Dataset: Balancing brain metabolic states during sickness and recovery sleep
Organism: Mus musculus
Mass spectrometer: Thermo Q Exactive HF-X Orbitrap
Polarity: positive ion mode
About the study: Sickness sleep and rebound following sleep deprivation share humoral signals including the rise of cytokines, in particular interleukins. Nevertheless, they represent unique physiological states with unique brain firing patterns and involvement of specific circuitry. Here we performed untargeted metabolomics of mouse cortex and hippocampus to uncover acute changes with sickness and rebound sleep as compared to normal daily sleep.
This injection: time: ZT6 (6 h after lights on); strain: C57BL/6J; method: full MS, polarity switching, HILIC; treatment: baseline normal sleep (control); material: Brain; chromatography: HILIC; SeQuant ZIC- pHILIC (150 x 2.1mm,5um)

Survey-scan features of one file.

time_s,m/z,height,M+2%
563,121.045,2.3e5,-
563,286.020,1.7e5,-
563,182.948,1.5e5,-
563,109.060,1.5e5,-
563,217.047,1.1e5,-
564,229.143,1.3e5,-
564,188.034,1.3e5,-
565,132.102,2.0e6,-
565,156.077,2.4e5,-
565,110.059,1.8e5,-
565,110.055,1.7e5,-
565,364.899,1.6e5,-
566,164.085,1.4e6,-
566,88.112,1.0e6,-
566,131.118,2.8e5,-
567,193.998,1.7e6,-
567,165.092,2.5e5,-
569,106.050,4.1e5,-
569,165.084,2.1e5,-
570,391.960,4.3e5,-
570,76.039,1.5e5,-
570,469.937,1.3e5,-
572,135.101,2.6e6,-
572,125.071,1.8e6,-
572,125.090,2.3e5,-
573,367.053,2.2e5,-
573,176.103,2.1e5,-
573,159.076,1.9e5,-
573,363.985,1.6e5,-
574,313.983,3.5e5,-
574,448.134,2.8e5,-
575,106.086,4.9e5,-
575,147.113,1.9e5,-
577,126.055,3.0e5,-
577,105.069,1.1e5,-
577,122.084,1.1e5,-
578,165.093,1.5e5,-
578,133.101,1.2e5,-
580,156.991,6.0e5,-
580,318.938,1.6e5,-
581,86.060,1.2e6,-
581,396.915,2.1e5,-
581,158.986,1.8e5,-
581,235.080,1.1e5,-
582,265.177,3.8e5,-
582,206.140,1.3e5,-
582,249.036,1.3e5,-
582,115.964,1.2e5,-
583,124.097,1.8e6,-
583,72.081,1.4e5,-
584,248.042,2.0e6,-
584,248.048,7.1e5,73
584,287.001,4.2e5,-
584,270.024,1.8e5,-
584,250.038,1.7e5,-
584,126.034,1.1e5,-
584,460.132,1.1e5,-
585,293.009,2.9e5,-
585,273.023,2.5e5,-
585,155.990,1.7e5,-
585,342.202,1.1e5,-
586,124.097,1.8e6,-
586,271.975,2.2e5,-
586,203.052,1.6e5,-
588,88.112,1.0e6,-
589,458.881,1.3e5,-
590,354.907,1.9e5,-
590,258.920,1.7e5,-
591,254.948,6.1e5,-
591,212.089,4.3e5,-
591,212.120,3.4e5,-
592,234.077,1.5e6,-
593,276.930,4.8e5,-
593,219.994,1.5e5,-
593,332.925,1.3e5,-
596,212.071,3.2e5,-
596,410.040,1.4e5,-
598,253.964,3.0e5,-
598,276.920,1.4e5,-
599,254.938,3.6e5,-
599,280.935,1.9e5,-
600,176.961,2.1e6,-
600,174.992,1.9e5,-
601,278.909,5.8e5,-
601,520.833,1.5e5,-
601,202.958,1.3e5,-
602,256.927,1.5e6,-
602,274.948,3.4e5,-
602,556.793,2.6e5,-
602,418.842,1.6e5,-
602,498.808,1.2e5,-
602,554.813,1.2e5,-
603,336.893,1.7e6,-
603,416.860,1.1e6,-
603,88.112,1.0e6,-
603,413.896,2.0e5,-
605,124.087,2.7e6,-
605,125.071,1.7e6,-
605,438.842,3.7e5,-
605,380.910,1.7e5,-
605,540.833,1.4e5,-
605,578.775,1.3e5,-
605,460.867,1.3e5,-
605,400.900,1.2e5,-
606,316.904,1.0e6,-
606,358.875,4.9e5,-
606,494.847,4.2e5,-
606,396.860,3.2e5,-
606,476.826,3.0e5,-
606,353.920,2.5e5,-
606,418.852,2.4e5,-
606,654.769,2.2e5,-
606,634.780,2.1e5,-
606,380.857,1.9e5,-
606,218.993,1.6e5,-
606,414.882,1.6e5,-
607,212.119,3.4e5,-
607,273.954,1.3e5,-
607,572.834,1.3e5,-
607,120.966,1.1e5,-
608,212.089,3.8e5,-
608,333.930,3.3e5,-
610,176.962,2.7e6,-
610,124.097,1.7e6,-
610,193.988,4.4e5,-
610,212.070,3.7e5,-
610,217.988,1.2e5,-
611,198.943,5.2e5,-
611,316.894,2.7e5,-
611,440.877,1.3e5,-
611,177.961,1.2e5,-
614,124.087,2.7e6,-
614,158.154,1.3e6,-
614,338.886,5.1e5,-
615,239.139,2.8e6,-
615,88.112,9.4e5,-
615,212.099,9.3e5,-
615,212.121,3.0e5,-
615,334.914,1.5e5,-
615,394.881,1.2e5,-
616,474.847,1.4e5,-
617,212.089,4.4e5,-
618,212.089,4.3e5,-
619,142.948,4.0e5,-
622,124.087,2.4e6,-
622,176.962,1.9e6,-
622,115.123,1.4e5,-
622,203.007,1.2e5,-
623,212.105,1.5e5,-
624,125.071,1.5e6,-
624,212.070,3.7e5,-
627,236.957,1.2e5,-
630,212.090,4.0e5,-
630,276.920,1.4e5,-
631,360.911,1.6e5,-
632,212.119,3.3e5,-
634,125.071,1.5e6,-
635,88.112,1.0e6,-
637,410.040,1.6e5,-
638,124.097,1.7e6,-
639,220.935,4.4e5,-
639,360.868,1.4e5,-
641,219.994,2.3e5,-
641,104.069,1.4e5,-
641,114.089,1.3e5,-
642,276.930,5.5e5,-
642,258.920,1.3e5,-
643,239.139,2.8e6,-
643,236.938,6.8e5,-
643,205.002,6.3e5,-
643,74.096,5.5e5,-
643,253.964,4.8e5,-
643,416.873,4.0e5,-
643,214.927,3.3e5,-
643,104.107,2.1e5,-
643,133.105,1.4e5,-
643,380.966,1.3e5,-
644,125.071,1.6e6,-
644,374.917,1.5e6,-
644,394.891,1.1e6,-
644,254.948,8.9e5,-
644,411.917,5.0e5,-
644,574.826,4.8e5,-
644,271.975,4.0e5,-
644,474.857,2.3e5,-
644,393.907,1.9e5,-
644,491.883,1.9e5,-
646,552.844,2.3e6,-
646,550.880,8.6e5,-
647,88.112,1.1e6,-
649,194.004,2.7e6,-
649,176.963,2.0e6,-
649,257.977,1.5e6,-
649,194.006,1.2e6,-
649,352.913,7.9e5,-
649,136.105,4.1e5,-
649,158.956,3.6e5,-
649,123.040,2.9e5,-
650,176.964,3.1e6,-
650,193.975,3.1e6,-
650,352.986,2.9e6,-
650,194.019,2.9e6,-
650,374.904,2.1e6,-
650,239.967,1.6e6,-
650,176.957,1.4e6,-
650,726.831,1.0e6,-
650,721.888,8.4e5,-
650,107.085,4.1e5,-
650,528.994,3.4e5,-
650,408.854,3.1e5,-
650,129.127,2.0e5,-
651,392.914,9.5e5,-
651,393.919,8.4e5,-
651,132.223,8.3e5,-
651,78.994,6.5e5,-
651,572.815,5.6e5,-
651,78.316,4.4e5,-
651,78.317,3.9e5,-
651,371.965,3.8e5,-
651,213.093,3.6e5,-
651,135.080,3.2e5,-
651,274.915,2.6e5,-
652,550.868,2.9e6,-
652,95.997,2.5e6,-
652,415.930,2.1e6,-
652,140.011,1.5e6,-
652,315.941,1.0e6,-
652,585.816,8.0e5,-
652,314.944,5.0e5,-
652,584.818,4.8e5,-
652,194.786,4.2e5,-
652,95.995,3.9e5,-
652,351.015,3.8e5,-
652,193.214,3.7e5,-
652,251.046,3.0e5,-
653,552.856,2.3e6,-
653,194.982,2.0e6,-
653,194.995,1.5e6,-
653,545.925,1.0e6,-
653,176.289,7.3e5,-
653,177.657,7.0e5,-
653,132.224,6.4e5,-
653,450.878,4.5e5,-
653,239.018,3.9e5,-
653,354.871,3.5e5,-
653,185.153,2.8e5,-
655,193.993,3.1e6,-
655,194.020,2.6e6,-
655,352.884,2.2e6,-
655,352.951,1.7e6,-
655,409.852,6.9e5,-
655,97.005,6.2e5,-
655,160.965,3.6e5,-
655,414.848,3.6e5,-
655,80.973,3.2e5,-
656,176.958,1.5e6,-
656,220.002,6.0e5,-
656,581.810,4.2e5,-
656,410.946,3.5e5,-
657,194.003,2.9e6,-
657,176.981,1.5e6,-
657,728.820,7.3e5,-
657,352.963,5.8e5,-
657,194.009,5.4e5,-
657,218.024,2.9e5,-
658,111.044,2.5e5,-
658,89.071,2.5e5,-
659,376.893,2.5e6,-
659,176.986,1.0e6,-
659,164.067,2.2e5,-
660,176.936,5.9e5,-
660,177.015,5.2e5,-
660,212.089,4.6e5,-
661,213.094,4.0e5,-
661,126.055,3.5e5,-
661,167.106,2.4e5,-
661,80.973,1.5e5,-
662,140.949,3.4e5,-
662,135.080,2.0e5,-
663,207.124,3.8e5,-
663,195.123,3.7e5,-
665,165.088,3.7e5,-
665,193.985,3.2e5,-
666,119.085,3.7e5,-
667,544.456,4.2e5,-
667,284.294,2.2e5,-
668,446.872,1.5e5,-
668,581.810,1.4e5,-
668,139.075,1.4e5,-
669,176.964,1.0e6,-
669,121.086,1.7e5,-
669,139.050,1.5e5,-
670,327.252,3.9e5,-
670,212.102,3.9e5,-
670,172.097,3.3e5,-
670,193.214,1.6e5,-
670,80.973,1.6e5,-
670,156.991,1.3e5,-
671,176.951,2.8e6,-
671,124.087,2.5e6,-
671,74.096,6.8e5,-
671,259.966,6.0e5,-
671,129.102,2.0e5,-
672,91.054,9.4e5,-
672,90.091,3.6e5,-
672,105.074,2.9e5,-
672,129.110,2.7e5,-
672,447.116,2.5e5,-
672,168.069,2.2e5,-
672,172.133,1.5e5,-
672,663.453,1.4e5,-
672,290.944,1.4e5,-
672,236.938,1.3e5,-
673,212.120,4.6e5,-
673,176.929,2.5e5,-
673,239.106,2.4e5,-
673,277.199,1.8e5,-
673,106.086,1.6e5,-
675,212.089,4.7e5,-
675,897.852,1.9e5,-
675,177.091,1.9e5,-
675,235.169,1.5e5,-
675,229.143,1.4e5,-
675,116.143,1.4e5,-
675,143.070,1.2e5,-
675,146.081,1.2e5,-
676,176.289,2.9e5,-
676,100.112,1.6e5,-
676,217.972,1.6e5,-
677,166.107,1.7e5,-
678,165.113,2.2e5,-
678,205.159,1.5e5,-
678,176.092,1.3e5,-
679,195.977,7.1e5,-
679,214.102,2.0e5,-
679,99.055,1.7e5,-
680,213.095,3.8e5,-
680,188.128,1.6e5,-
680,308.091,1.3e5,-
680,405.846,1.3e5,-
681,214.091,2.7e6,-
681,176.959,5.4e5,-
681,230.140,1.7e5,-
681,195.004,1.4e5,-
681,121.101,1.3e5,-
682,212.101,5.0e5,-
682,193.983,2.1e5,-
682,219.195,1.6e5,-
682,232.190,1.1e5,-
684,104.107,2.6e5,-
685,176.967,2.0e6,-
685,176.953,1.4e6,-
685,429.088,3.6e5,-
685,178.950,2.2e5,-
685,250.987,1.3e5,-
686,176.990,2.3e6,-
686,210.061,7.4e5,-
686,212.119,4.5e5,-
686,177.014,2.9e5,-
686,133.105,2.1e5,-
686,210.079,2.0e5,-
686,158.081,1.9e5,-
686,114.101,1.1e5,-
686,228.232,1.1e5,-
686,179.106,1.1e5,-
687,354.914,3.8e5,-
687,528.922,1.5e5,-
687,136.076,1.3e5,-
688,135.101,2.8e6,-
688,133.086,1.2e5,-
689,176.989,1.6e6,-
689,95.997,5.2e5,-
689,545.460,1.7e5,-
689,142.086,1.5e5,-
690,212.069,4.3e5,-
690,618.773,1.9e5,-
690,251.185,1.6e5,-
690,530.878,1.6e5,-
690,208.190,1.1e5,-
691,176.952,1.8e6,-
691,614.772,4.3e5,47
691,212.090,4.0e5,-
691,194.006,2.3e5,-
691,109.076,1.6e5,-
691,69.070,1.3e5,-
691,216.167,1.3e5,-
692,124.087,2.6e6,-
692,176.991,1.6e6,-
692,212.121,3.5e5,-
692,254.958,1.3e5,-
694,193.977,5.8e5,-
695,194.020,6.5e5,-
695,276.196,6.1e5,-
695,256.937,1.7e5,-
695,790.735,1.3e5,-
696,176.990,1.7e6,-
696,352.989,4.7e5,-
696,176.959,3.9e5,-
696,611.184,1.4e5,-
696,584.818,1.3e5,-
